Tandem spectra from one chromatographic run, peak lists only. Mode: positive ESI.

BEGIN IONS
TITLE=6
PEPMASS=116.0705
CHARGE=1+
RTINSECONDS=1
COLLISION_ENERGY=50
70.0650 999
116.0704 218
END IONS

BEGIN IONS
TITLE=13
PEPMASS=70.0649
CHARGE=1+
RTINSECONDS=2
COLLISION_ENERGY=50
43.0541 8
70.0650 999
END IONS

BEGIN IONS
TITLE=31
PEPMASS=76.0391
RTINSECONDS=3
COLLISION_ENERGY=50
55.9133 230
76.0393 999
END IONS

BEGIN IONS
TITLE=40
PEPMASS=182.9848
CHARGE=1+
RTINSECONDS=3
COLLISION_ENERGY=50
56.9422 988
70.0651 512
72.0809 819
97.9685 608
113.9634 999
178.1357 540
END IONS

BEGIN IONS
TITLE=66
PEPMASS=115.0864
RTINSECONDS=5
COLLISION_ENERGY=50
56.0458 22
58.0736 24
70.0650 999
97.0762 40
115.0866 82
END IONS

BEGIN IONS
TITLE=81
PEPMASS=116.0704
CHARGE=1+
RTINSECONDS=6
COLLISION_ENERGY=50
70.0650 999
116.0704 224
END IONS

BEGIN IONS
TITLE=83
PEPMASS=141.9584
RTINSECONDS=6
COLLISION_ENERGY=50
70.0650 999
96.0807 297
114.0913 193
END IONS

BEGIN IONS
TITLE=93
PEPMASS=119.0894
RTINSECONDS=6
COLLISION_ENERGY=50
59.4691 306
69.1936 395
72.0810 599
73.0842 999
83.6474 349
87.0873 315
111.2191 338
END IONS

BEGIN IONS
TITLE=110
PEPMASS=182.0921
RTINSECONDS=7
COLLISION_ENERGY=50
91.0543 451
119.0486 358
123.0435 578
136.0758 999
139.9946 333
END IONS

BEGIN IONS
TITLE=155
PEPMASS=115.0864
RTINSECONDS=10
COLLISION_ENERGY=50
48.2839 26
49.4113 25
70.0650 999
70.2121 23
77.2546 22
110.8704 24
115.0868 88
END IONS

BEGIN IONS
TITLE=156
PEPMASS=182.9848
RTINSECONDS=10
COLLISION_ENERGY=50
70.0650 999
72.0808 475
99.0541 457
124.0742 499
END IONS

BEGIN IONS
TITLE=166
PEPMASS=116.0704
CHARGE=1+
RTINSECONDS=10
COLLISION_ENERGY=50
70.0651 999
116.0705 233
END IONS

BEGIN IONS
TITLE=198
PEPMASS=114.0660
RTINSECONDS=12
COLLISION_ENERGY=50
44.0494 999
68.0494 535
82.9205 187
114.0665 797
END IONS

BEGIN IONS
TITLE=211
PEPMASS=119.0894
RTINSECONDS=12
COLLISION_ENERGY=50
46.8346 261
55.0584 214
57.3206 234
73.0840 999
113.0936 279
END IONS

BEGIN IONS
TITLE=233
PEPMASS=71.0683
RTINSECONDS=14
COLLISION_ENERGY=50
51.7242 50
71.0683 999
END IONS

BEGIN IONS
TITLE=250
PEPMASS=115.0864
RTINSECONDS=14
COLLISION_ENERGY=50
64.0456 23
70.0650 999
93.0289 22
115.0865 83
END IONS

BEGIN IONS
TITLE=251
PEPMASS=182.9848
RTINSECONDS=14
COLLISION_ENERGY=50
44.9062 282
56.9422 278
70.0652 999
72.0807 588
155.1189 315
END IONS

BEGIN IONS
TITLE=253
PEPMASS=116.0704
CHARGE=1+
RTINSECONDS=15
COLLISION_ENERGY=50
70.0650 999
116.0705 237
END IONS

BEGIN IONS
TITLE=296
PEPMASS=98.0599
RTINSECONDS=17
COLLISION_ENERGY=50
70.0650 999
98.0601 352
END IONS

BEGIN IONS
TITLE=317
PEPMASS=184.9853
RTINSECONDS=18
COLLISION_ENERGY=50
44.0496 993
50.1809 837
63.5125 841
72.0807 838
86.0965 999
95.7877 692
102.2110 721
110.1922 697
145.6061 847
END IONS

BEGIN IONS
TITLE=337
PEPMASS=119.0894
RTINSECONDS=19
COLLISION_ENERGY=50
56.0575 374
61.2165 273
66.4693 303
73.0843 999
76.9319 315
END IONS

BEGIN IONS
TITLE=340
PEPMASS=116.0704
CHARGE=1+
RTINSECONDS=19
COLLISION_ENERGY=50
70.0650 999
116.0705 217
END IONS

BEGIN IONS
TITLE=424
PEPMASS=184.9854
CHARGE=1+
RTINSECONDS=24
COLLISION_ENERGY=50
51.0449 669
72.0805 719
84.9876 645
86.0964 999
160.1275 725
END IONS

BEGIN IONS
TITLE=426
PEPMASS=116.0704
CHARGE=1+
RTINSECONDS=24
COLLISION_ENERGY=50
70.0650 999
116.0705 224
END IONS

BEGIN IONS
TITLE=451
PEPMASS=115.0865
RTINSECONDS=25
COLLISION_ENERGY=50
70.0650 999
100.0289 23
103.1038 27
107.9141 25
115.0862 131
END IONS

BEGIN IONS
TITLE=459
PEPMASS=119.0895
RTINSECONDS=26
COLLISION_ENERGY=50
47.5085 308
50.6951 307
72.0810 449
72.7745 323
73.0842 999
96.2055 356
END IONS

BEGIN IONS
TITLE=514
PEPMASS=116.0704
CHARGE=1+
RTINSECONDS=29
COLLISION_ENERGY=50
70.0650 999
116.0705 222
END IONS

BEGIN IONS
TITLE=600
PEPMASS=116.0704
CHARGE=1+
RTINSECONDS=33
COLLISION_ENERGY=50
70.0650 999
116.0705 248
END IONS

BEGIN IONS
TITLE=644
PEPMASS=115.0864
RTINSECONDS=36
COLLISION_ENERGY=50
49.1908 22
63.3804 22
66.1656 30
68.9451 26
70.0650 999
81.6202 25
94.8173 26
115.0867 67
END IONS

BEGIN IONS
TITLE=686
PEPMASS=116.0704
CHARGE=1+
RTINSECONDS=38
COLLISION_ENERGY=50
70.0650 999
116.0705 227
END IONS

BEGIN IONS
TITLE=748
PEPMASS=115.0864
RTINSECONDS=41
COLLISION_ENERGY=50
41.1505 24
56.1344 22
58.7323 25
58.8686 25
70.0206 22
70.0650 999
115.0868 97
END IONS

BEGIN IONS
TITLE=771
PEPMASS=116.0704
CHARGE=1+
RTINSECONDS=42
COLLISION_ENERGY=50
70.0650 999
116.0705 225
END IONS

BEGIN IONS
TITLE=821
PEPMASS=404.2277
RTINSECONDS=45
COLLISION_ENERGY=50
160.1128 213
175.1131 191
178.1988 179
228.4022 999
228.4343 684
265.6342 173
END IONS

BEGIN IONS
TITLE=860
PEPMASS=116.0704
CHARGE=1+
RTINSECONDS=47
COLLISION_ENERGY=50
70.0650 999
116.0705 214
END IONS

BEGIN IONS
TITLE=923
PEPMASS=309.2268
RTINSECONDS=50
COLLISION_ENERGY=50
70.0654 999
72.0806 679
160.0694 756
185.1698 611
END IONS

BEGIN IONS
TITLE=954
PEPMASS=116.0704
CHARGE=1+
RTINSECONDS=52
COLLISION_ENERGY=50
70.0650 999
116.0704 214
END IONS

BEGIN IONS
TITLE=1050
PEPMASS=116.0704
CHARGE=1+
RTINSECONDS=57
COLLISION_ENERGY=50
70.0650 999
116.0704 214
END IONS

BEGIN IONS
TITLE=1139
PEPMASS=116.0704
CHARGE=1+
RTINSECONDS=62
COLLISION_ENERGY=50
70.0650 999
116.0705 205
END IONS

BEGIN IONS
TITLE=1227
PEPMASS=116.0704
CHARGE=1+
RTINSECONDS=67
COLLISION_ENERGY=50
70.0650 999
116.0704 211
END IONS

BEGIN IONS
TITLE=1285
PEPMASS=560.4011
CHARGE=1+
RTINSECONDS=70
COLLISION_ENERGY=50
70.0651 376
72.0807 885
75.1494 287
171.1490 317
228.4131 999
228.4399 283
END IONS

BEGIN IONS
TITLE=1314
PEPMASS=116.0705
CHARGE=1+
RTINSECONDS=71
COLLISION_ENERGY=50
70.0651 999
116.0705 244
END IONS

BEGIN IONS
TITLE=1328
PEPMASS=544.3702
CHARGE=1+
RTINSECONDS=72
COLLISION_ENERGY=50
70.0651 999
72.0804 304
86.0962 378
109.9230 374
282.2862 286
END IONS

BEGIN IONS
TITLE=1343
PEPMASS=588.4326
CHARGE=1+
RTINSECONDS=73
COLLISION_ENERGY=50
70.0651 764
86.0963 999
113.9926 363
196.9207 313
295.0081 312
334.8530 389
END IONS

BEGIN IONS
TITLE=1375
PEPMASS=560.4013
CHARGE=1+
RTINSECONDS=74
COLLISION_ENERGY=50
60.5684 149
63.3088 161
73.5944 154
88.9224 146
109.0503 155
158.6053 162
228.3949 299
228.4259 999
END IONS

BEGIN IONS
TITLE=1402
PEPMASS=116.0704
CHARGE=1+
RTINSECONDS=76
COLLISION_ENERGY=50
70.0650 999
116.0705 204
END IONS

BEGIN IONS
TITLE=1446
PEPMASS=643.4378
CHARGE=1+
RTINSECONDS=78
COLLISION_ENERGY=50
70.0651 999
71.6927 123
72.0808 175
160.8064 132
228.4031 787
228.4351 527
END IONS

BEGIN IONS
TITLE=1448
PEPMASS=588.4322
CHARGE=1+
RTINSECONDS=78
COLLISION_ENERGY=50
65.6612 60
85.6477 71
86.0966 173
89.4531 79
126.8863 61
228.4176 999
363.7840 73
END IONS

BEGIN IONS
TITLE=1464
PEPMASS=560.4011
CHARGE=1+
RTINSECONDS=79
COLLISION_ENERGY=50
77.9978 911
429.2800 999
458.7291 938
503.1692 850
END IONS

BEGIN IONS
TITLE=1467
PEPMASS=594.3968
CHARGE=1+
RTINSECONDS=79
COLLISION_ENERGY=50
74.2936 69
81.7862 59
102.3821 64
150.4808 57
173.4035 56
228.4093 999
228.4412 187
333.0329 56
403.8206 66
END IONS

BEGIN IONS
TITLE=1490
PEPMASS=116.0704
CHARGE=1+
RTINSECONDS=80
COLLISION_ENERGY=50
70.0650 999
116.0705 232
END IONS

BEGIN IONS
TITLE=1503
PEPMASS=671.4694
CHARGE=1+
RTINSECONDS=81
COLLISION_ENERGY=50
71.3525 346
138.2091 320
169.1328 382
175.3072 345
197.9877 304
228.4102 999
281.9149 400
END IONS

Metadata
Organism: Escherichia coli
Acquired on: Thermo Orbitrap Exploris 240
Strain: clinical isolate
Material: culture supernatant
Time: 2 h
Dose: 4x MIC
Data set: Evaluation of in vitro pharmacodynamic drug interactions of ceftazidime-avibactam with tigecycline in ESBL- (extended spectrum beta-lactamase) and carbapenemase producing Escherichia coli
